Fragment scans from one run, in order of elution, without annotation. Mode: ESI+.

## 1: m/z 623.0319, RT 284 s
540.0038 999
623.0312 934
477.9857 376
558.0154 315
393.9635 263
455.9838 202
475.9899 200
413.9711 153
415.9668 129
331.9446 127
351.9522 100
541.0063 98
289.9316 72
457.9772 68
287.9359 53
353.9489 53
478.9825 44
269.9259 43
373.9575 41
329.9505 41
290.9167 41
333.9413 40
309.9422 38

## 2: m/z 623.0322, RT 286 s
623.0318 999
540.0035 981
477.9866 379
558.0148 319
393.9647 227
475.9897 199
455.9833 184
413.9715 136
415.9662 127
541.0072 119
331.9449 114
351.9511 75
289.9317 64
457.9792 56
395.9589 47
269.9253 46
353.9465 46
290.9155 43
333.9394 42
478.9874 40
291.9261 39

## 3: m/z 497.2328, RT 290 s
497.2329 999
480.2297 504
481.2286 188
211.0607 173
177.0693 152
195.0651 144
441.1700 141
207.0793 117
424.1668 85
271.1153 74
482.2296 71
341.2361 64
147.0611 57
163.0508 53
333.1039 48
227.1453 44
270.1095 43
148.9924 41
349.2035 41
269.1031 36
239.1162 35
212.0644 34
70.0310 34
171.0410 34
442.1681 32
193.0647 31

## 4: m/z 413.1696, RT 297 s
413.1685 999
211.0612 858
195.0652 670
301.1011 437
212.0681 349
149.0729 313
138.9981 260
411.1439 181
133.9661 165
246.1003 143
213.0745 142
196.0692 127
164.1023 92
154.9942 86
197.0483 82
153.0161 76
206.0080 75
394.1471 71
178.0151 67
184.0409 66
148.9887 65
146.0484 64
191.0906 64
89.9697 63
105.0045 63
302.1000 59
150.0756 58
119.0585 57

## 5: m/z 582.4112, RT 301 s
305.1014 999
277.1053 739
260.0783 380
306.0907 340
232.0820 245
288.0728 166
278.0994 151
435.2425 137
437.1866 128
262.0895 119
259.0984 110
323.1144 107
307.0892 100
261.1000 76
249.1107 71
324.0964 69
371.1555 69
250.0920 69
579.3661 67
551.2808 64
558.0029 62
187.0558 53
136.0489 52
436.2298 52
482.2831 50
216.1032 50
233.1077 49
221.0776 47

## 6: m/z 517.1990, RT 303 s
517.1996 999
338.1069 12
184.0522 11
177.0734 11
307.1210 11
514.3641 9
246.9608 9
140.0433 9
443.1961 9
515.3806 9
228.9517 9
207.0849 8

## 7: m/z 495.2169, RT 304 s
495.2170 999
105.0054 599
439.1532 149
211.0614 132
478.2146 55
106.0091 49
373.1760 47
440.1541 43
195.0654 32
171.0431 25
374.1823 25
212.0648 16
479.2141 15
441.1613 13
422.1487 12
154.9947 11
77.0065 11
375.1812 10
213.0597 10
318.1161 9
196.0708 9
383.0856 8
331.1604 7
161.0750 6

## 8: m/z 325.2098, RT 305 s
325.2097 999
195.0644 632
138.9970 512
213.0781 308
153.0139 170
161.0728 146
196.0725 116
162.0823 106
149.0741 82
167.0646 73
212.0708 70
140.0048 69
233.0173 61
134.0815 49
71.0511 48
205.0188 48
193.0459 47
197.0417 41
181.0529 41
180.0410 38
133.0733 37
140.9939 37

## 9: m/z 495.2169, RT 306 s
495.2168 999
105.0055 641
211.0615 142
439.1527 138
106.0095 55
373.1756 45
478.2150 44
440.1566 41
154.9935 27
374.1810 26
212.0648 25
195.0650 25
171.0417 15
479.2169 15
422.1499 14
441.1562 12
318.1193 12
196.0723 11
77.0071 9
375.1822 9
138.9979 8
126.9962 7
383.0885 7
153.0134 6

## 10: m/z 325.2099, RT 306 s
195.0648 999
325.2088 930
138.9971 469
213.0773 288
153.0169 207
161.0742 127
196.0687 117
162.0832 105
212.0711 101
133.0773 89
149.0717 88
193.0479 79
157.0094 48
197.0585 47
134.0784 46
110.9964 41
147.0608 39
140.0027 38
233.0190 37
323.1822 35
163.0868 35
187.0040 34
153.0504 33
181.0513 32
198.0532 28
267.1002 27
205.0208 26

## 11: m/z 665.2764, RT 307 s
517.1989 999
518.2025 332
171.0424 167
519.2047 85
283.2491 35
663.3338 29
520.1990 26
172.0443 21
604.3954 15
663.4345 11

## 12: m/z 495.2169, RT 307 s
495.2165 999
105.0054 656
211.0613 156
439.1519 147
106.0088 58
478.2133 50
440.1549 46
373.1760 35
195.0645 33
374.1794 26
154.9933 25
212.0656 21
171.0414 21
479.2186 19
318.1182 17
77.0067 16
383.0902 13
422.1525 12
441.1572 12
196.0735 10
126.9951 9
213.0620 8
138.9964 8
480.2134 8
149.0724 7
95.0206 7

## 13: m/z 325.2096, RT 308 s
325.2091 999
195.0660 871
138.9964 549
153.0147 279
213.0768 259
162.0824 190
212.0703 179
196.0699 176
149.0730 106
161.0740 87
181.0473 86
193.0494 85
197.0459 65
71.0505 54
130.9756 48
110.9965 46
153.0489 46
180.0373 45
163.0794 41
167.0324 40
133.0757 37
157.0073 31
154.0176 29
125.0139 27

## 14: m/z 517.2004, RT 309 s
517.1999 999
461.1355 342
462.1377 142
161.0007 67
266.0395 62
515.3655 61
463.1360 43
207.0795 34
391.1850 29
515.3093 27
177.0672 20
407.2074 20
171.0438 20
390.1817 19
86.0664 18
184.0525 18
211.0588 18

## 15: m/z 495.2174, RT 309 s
495.2157 999
105.0052 884
439.1519 659
171.0418 303
493.3092 295
211.0604 229
239.0862 192
177.0683 154
440.1514 118
478.2157 83
207.0801 83
222.0585 81
220.0467 81
166.0689 77
373.1747 72
422.1492 69
234.0578 59
178.0700 57
374.1826 56
106.0086 55
206.0647 53
441.1549 50
212.0696 49
455.2179 49
124.0151 48
208.0837 48
493.2417 48
253.1212 45

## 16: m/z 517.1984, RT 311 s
461.1334 999
517.2021 320
462.1378 279
407.2077 201
307.1211 164
177.0699 150
266.0396 134
161.0004 120
207.0798 112
515.3380 108
392.1974 90
391.1831 83
211.0602 82
355.2550 79

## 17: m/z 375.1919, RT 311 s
375.1906 999
358.1868 747
343.1631 583
359.1897 263
130.9760 207
344.1652 188
211.0608 140
105.0054 133
302.1252 93
148.9909 78
205.0214 72
360.1927 62
154.9939 51
212.0670 45
67.0198 41
179.0379 41
373.2281 37

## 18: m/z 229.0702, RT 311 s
105.0057 999
130.9771 194
148.9897 174
77.0069 115
106.0086 63
167.0004 61
95.0191 61
182.0791 36

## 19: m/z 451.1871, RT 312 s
171.0428 999
306.1109 585
329.1460 321
201.0714 293
449.2839 289
234.0531 230
169.0766 175
307.1130 159
211.0613 130
167.0000 111
333.1351 106
377.0773 98
105.0057 89
347.1563 86
148.9909 80
235.0607 80
264.0634 77
449.1726 75
143.0638 74
295.1548 72
330.1436 72
130.9764 67
252.0611 65
253.0714 60
135.0561 58
205.0176 54
154.9927 46
184.9715 46

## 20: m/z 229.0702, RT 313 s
105.0054 999
130.9762 138
77.0067 111
106.0087 92
148.9885 87
95.0192 45
167.0007 45
185.0506 27
116.9579 25
148.0658 25
112.9639 25
217.1403 19

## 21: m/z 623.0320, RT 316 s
623.0311 999
540.0042 943
477.9846 367
558.0157 319
393.9644 208
455.9828 193
475.9895 192
413.9706 136
415.9663 117
331.9445 103
541.0072 93
351.9505 83
457.9783 66
289.9322 57
269.9247 45
353.9472 43
395.9602 40
290.9150 40

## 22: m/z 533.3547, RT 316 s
533.3535 999
421.2274 114
422.2253 51
404.1991 47
531.3271 29
531.3604 28
423.2360 17
291.0815 15
171.0422 14
263.1310 13
309.2658 13
405.2074 12
295.0309 12
123.0896 11
445.1371 11

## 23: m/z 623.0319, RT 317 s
623.0320 999
540.0037 998
477.9855 409
558.0156 355
393.9644 240
475.9895 213
455.9826 193
413.9706 147
415.9666 145
331.9446 138
541.0076 123
351.9506 82
457.9808 65
289.9317 61
353.9481 60
287.9352 50
290.9162 48
291.9278 43
373.9579 43
395.9592 39

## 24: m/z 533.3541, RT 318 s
533.3538 999
421.2264 96
404.1964 61
422.2284 51
531.3580 28
423.2366 21
405.2021 20
291.0834 17
362.2120 13
211.0580 11
309.0899 11
110.0462 10

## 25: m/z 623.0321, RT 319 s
540.0038 999
623.0316 972
477.9855 335
558.0151 312
475.9896 209
393.9638 205
455.9828 177
413.9706 140
415.9658 138
331.9440 129
541.0061 95
351.9496 74
457.9777 71
289.9313 58
373.9555 56
353.9475 49
269.9254 47
290.9150 46
329.9488 44
287.9357 42
291.9262 42
478.9830 41
311.9380 41

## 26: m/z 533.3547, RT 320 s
533.3530 999
421.2246 117
404.1971 96
531.3610 52
422.2276 36
292.0622 21
405.1983 17
309.0930 16
291.0819 12
530.3611 11

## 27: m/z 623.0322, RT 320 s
623.0319 999
540.0042 959
477.9852 383
558.0152 301
393.9635 210
475.9881 208
455.9828 180
413.9699 141
415.9660 139
331.9434 115
541.0057 89
351.9521 74
289.9309 67
287.9361 55
457.9786 51
290.9161 49
353.9465 48
269.9240 47
291.9257 47
373.9572 42
395.9595 40
333.9403 39

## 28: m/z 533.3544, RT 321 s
533.3527 999
421.2270 90
404.1972 50
422.2255 36
531.3461 24
405.2014 15
177.0666 15
309.0917 12
292.0647 9
383.1776 9
211.0587 9
291.0827 9
120.0542 9
530.3080 8
278.1655 8
406.2126 8

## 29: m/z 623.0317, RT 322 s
623.0311 999
540.0034 982
477.9860 432
558.0139 330
393.9641 256
475.9899 238
455.9828 201
413.9708 162
415.9655 154
331.9439 124
541.0056 104
351.9514 92
289.9327 65
269.9236 56
457.9776 53
353.9476 52
125.9651 51
373.9543 46
290.9145 45
559.0176 44
333.9391 43
478.9845 42
352.9339 42
395.9586 42
311.9368 42
291.9273 42
329.9489 41

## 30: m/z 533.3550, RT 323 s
533.3551 999
421.2247 94
404.1970 50
422.2281 39
405.2032 17
531.3543 15
309.0932 13
309.2669 12
171.0410 11
292.0663 11
278.1643 10
423.2377 7
530.3644 6

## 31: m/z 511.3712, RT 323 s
206.0638 999
252.0720 787
234.0616 647
224.0753 538
178.0672 510
251.0883 397
509.3124 336
364.2029 265
207.0665 209
208.0789 169
508.3196 150
233.0762 142
161.0376 116
163.0551 107
192.0487 93
253.0768 92
365.2089 82
235.0466 81
160.0529 79
162.0715 77
225.0775 77
189.0353 64
179.0696 63
223.0904 61
254.0845 61
190.0351 60
336.2043 58
135.0568 51

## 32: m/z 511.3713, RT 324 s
206.0637 999
252.0725 850
178.0663 611
224.0756 505
234.0599 427
251.0882 293
509.3122 255
364.2034 185
208.0791 157
253.0735 126
233.0770 124
161.0385 119
508.3234 112
207.0668 111
163.0531 102
160.0553 95
235.0646 93
205.0799 92
179.0681 89
223.0912 89
336.2065 85
135.0559 80
189.0360 79
162.0699 65
365.2081 62
192.0468 62
236.0787 60
254.0828 57

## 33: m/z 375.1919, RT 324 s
358.1699 999
349.6675 408
358.6714 375
149.0728 351
344.1545 345
375.1897 315
365.6805 262
350.1702 237
366.1831 215
359.1698 205
342.1541 191
335.6526 167
211.0615 162
344.6534 152
328.1383 151
343.1619 137
195.0653 136
148.0657 135
359.6708 129
330.1371 121
179.0327 108
121.0395 101
342.6580 101
138.9969 90
350.6680 82
366.6826 75
345.1559 71
212.0663 64

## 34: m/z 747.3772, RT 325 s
747.3772 999
537.3008 30
568.2842 28
211.0615 28
691.3132 27
730.3726 26
518.2802 22
195.0650 21
489.2782 15
353.1483 14
517.2747 13
534.2794 12
692.3186 12
731.3778 11
520.2941 10
519.2856 10
538.3057 9
583.2543 9
584.2620 9
315.0935 9
569.2873 8
536.2915 8
371.1600 7
535.2851 7
490.2834 7
461.2118 7
196.0697 7
372.1646 7

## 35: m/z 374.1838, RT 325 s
374.1831 999
358.1700 867
365.6811 517
358.6709 494
149.0734 289
366.1837 269
349.6682 195
359.1725 180
344.1532 156
350.1691 124
366.6820 103
346.1499 96
342.1548 88
211.0612 82
330.1386 75
344.6570 71
148.0654 70
195.0642 65
357.1796 63
350.6689 60
357.6793 54
359.6727 48
335.6532 47
346.6530 46
283.2535 45
343.1579 43
165.0698 40
342.6606 36

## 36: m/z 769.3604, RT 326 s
769.3598 999
752.3540 243
751.3480 142
753.3580 117
558.2745 89
556.2607 71
574.2655 57
559.2770 47
754.3616 45
543.2498 29
590.2673 21
557.2603 19
575.2695 18
755.3556 18
695.2936 15
591.2690 13
515.2233 12
560.2745 12
737.3396 12
540.2591 12
544.2531 11
523.4700 10
561.2677 9
541.2377 9
747.3882 8
713.2947 8
606.2452 7
395.1549 7

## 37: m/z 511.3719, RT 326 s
252.0724 999
206.0637 948
224.0752 670
234.0606 669
178.0665 461
364.2018 269
251.0886 191
253.0774 162
509.3197 146
207.0662 137
163.0533 131
235.0633 117
336.2069 112
208.0781 95
161.0377 82
160.0543 75
135.0566 62
189.0349 62
179.0703 59
508.3226 56
365.2081 56
225.0801 52
188.0510 48
162.0703 47
150.0669 41
71.0516 38
133.0398 37
254.0815 37

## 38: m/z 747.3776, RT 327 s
747.3777 999
537.3005 31
730.3753 28
211.0621 26
195.0657 25
568.2841 25
691.3150 23
518.2809 21
489.2809 17
353.1495 13
534.2770 12
517.2749 12
731.3787 12
692.3173 11
538.3054 10
569.2897 9
519.2848 9
371.1609 9
520.2972 9
535.2834 8
583.2522 8
315.0951 7
372.1658 7
584.2611 7
536.2902 6
566.2496 6
285.1357 5
462.2187 5

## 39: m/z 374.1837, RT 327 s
358.1703 999
374.1837 936
365.6818 543
358.6712 531
149.0734 296
366.1836 286
349.6665 233
344.1540 232
359.1718 225
350.1695 148
346.1497 114
148.0653 114
366.6839 113
342.1572 87
330.1368 85
357.1785 72
344.6559 68
211.0625 63
346.6509 59
195.0644 58
335.6506 56
359.6714 53
343.1605 51
342.6569 50
350.6672 38
179.0323 37
357.6845 35
165.0692 34

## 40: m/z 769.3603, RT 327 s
769.3596 999
752.3560 197
751.3464 127
753.3572 123
558.2767 98
556.2631 74
574.2728 57
754.3531 50
557.2651 38
575.2742 31
559.2765 26
590.2759 25
543.2487 20
591.2797 16
515.2191 16
576.2701 12
755.3606 11
747.3751 11
737.3305 10
541.2581 10
560.2659 9
523.4650 8
395.1596 8
696.2735 8
696.3158 8
695.2828 7
713.3002 7
299.2466 6

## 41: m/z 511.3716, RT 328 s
252.0723 999
206.0634 924
234.0613 572
224.0756 559
178.0664 540
253.0748 194
364.2049 157
207.0667 153
509.3136 142
161.0384 112
235.0632 110
163.0543 108
251.0877 107
179.0685 95
208.0775 85
225.0780 85
189.0358 73
336.2084 70
311.2834 59
365.2051 56
254.0843 55
508.3324 49
71.0516 49
233.0771 48
236.0724 45
341.2996 45
162.0679 44
192.0481 40

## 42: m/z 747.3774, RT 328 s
747.3769 999
537.3008 34
211.0619 30
195.0654 30
568.2831 29
691.3141 28
730.3756 28
518.2806 23
731.3796 16
489.2790 15
353.1502 14
517.2733 14
534.2803 11
569.2875 10
315.0954 10
583.2497 9
692.3146 9
538.3040 9
520.2941 9
371.1586 9
584.2606 9
354.1532 7
372.1680 7
519.2803 7
535.2828 7
732.3807 6
536.2868 6
693.3177 6

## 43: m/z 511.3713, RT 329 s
252.0725 999
206.0636 946
224.0759 599
178.0668 512
234.0614 461
253.0759 266
364.2024 168
161.0377 137
509.3109 134
163.0543 123
207.0656 106
225.0800 105
235.0605 92
208.0796 85
135.0559 82
189.0341 77
311.2866 75
336.2088 70
179.0697 64
160.0546 57
251.0864 56
508.3210 47
133.0412 41
309.2674 41
341.2970 39
179.0483 37
366.2164 35
254.0882 34

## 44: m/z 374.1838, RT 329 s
358.1713 999
374.1829 783
358.6712 530
365.6817 529
366.1825 356
349.6656 220
149.0732 197
359.1711 159
344.1579 142
366.6859 139
211.0632 103
350.1729 94
330.1361 86
195.0664 82
344.6569 77
346.1527 73
357.1772 73
342.1548 70
343.1622 68
359.6731 49
319.1231 47
342.6588 47
350.6677 39
212.0702 38
276.1055 38
367.1803 37
328.1399 34
336.1540 32

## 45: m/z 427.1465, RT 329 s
427.1450 999
309.2689 229
324.3132 31
310.2717 27
311.2781 18
425.2701 11
325.3199 11
171.0421 10
105.0059 9
298.1609 9

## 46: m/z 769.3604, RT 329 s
769.3594 999
427.1458 297
752.3545 192
558.2811 85
753.3613 72
428.1488 59
523.4709 58
751.3452 58
557.2667 47
574.2742 43
556.2564 40
754.3469 29
501.2013 26
559.2807 26
590.2566 25
455.1927 25
560.2695 25
533.3426 25
532.3203 24
634.2528 23

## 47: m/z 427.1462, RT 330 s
427.1461 999
309.2687 129
171.0432 37
324.3222 30
311.2848 30
310.2722 29
425.2782 21
109.0726 15
112.0010 13
211.0279 13

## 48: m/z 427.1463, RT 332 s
427.1453 999
309.2670 79
171.0415 53
310.2717 24
311.2799 23
165.0184 19
237.0898 18

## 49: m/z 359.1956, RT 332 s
195.0655 999
138.9973 597
153.0141 339
162.0824 301
161.0743 151
133.0769 142
196.0683 142
193.0494 86
343.1635 68
147.0574 63
140.0006 60
167.0686 49
110.9994 44
180.0406 42
197.0605 41
163.0854 37
167.0314 35
140.9940 35
105.0418 32
179.0327 30
154.0168 29
177.0531 24
125.0165 23
153.0522 21
178.0245 20
119.0591 18
86.9952 18
247.0631 16

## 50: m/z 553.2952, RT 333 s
358.1876 999
551.2806 417
553.2957 413
359.1908 274
343.1644 150
536.2939 108
396.2058 92
211.0612 69
195.0657 58
537.2961 56
360.1927 50
534.2751 47
344.1685 38
333.0882 27
551.3636 22
535.2834 21
361.1871 20
497.2298 20
397.2122 17
389.1748 17
345.1674 16
277.0247 14
342.2166 14
495.2170 14
381.1814 12
212.0645 11
521.2662 11
538.2927 11

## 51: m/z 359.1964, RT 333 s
195.0651 999
138.9972 614
153.0141 463
162.0822 343
161.0748 203
196.0684 155
133.0764 122
343.1635 108
193.0491 93
139.9997 83
147.0576 65
180.0392 52
167.0678 46
105.0422 44
179.0338 44
154.0182 43
140.9930 43
119.0587 41
197.0648 41
153.0499 40
167.0308 38
109.0365 37
134.0811 33
110.9987 32
163.0842 30
143.0622 29
155.0114 27
149.0723 27

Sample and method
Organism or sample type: Micrococcus sp.
Mass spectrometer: impact HD
Medium: TSB
Setting: human skin isolate
Material: culture extract of skin isolate
Extract: SPE HLB, 100% MeOH elution
Data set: Human Skin Microbiome Isolates
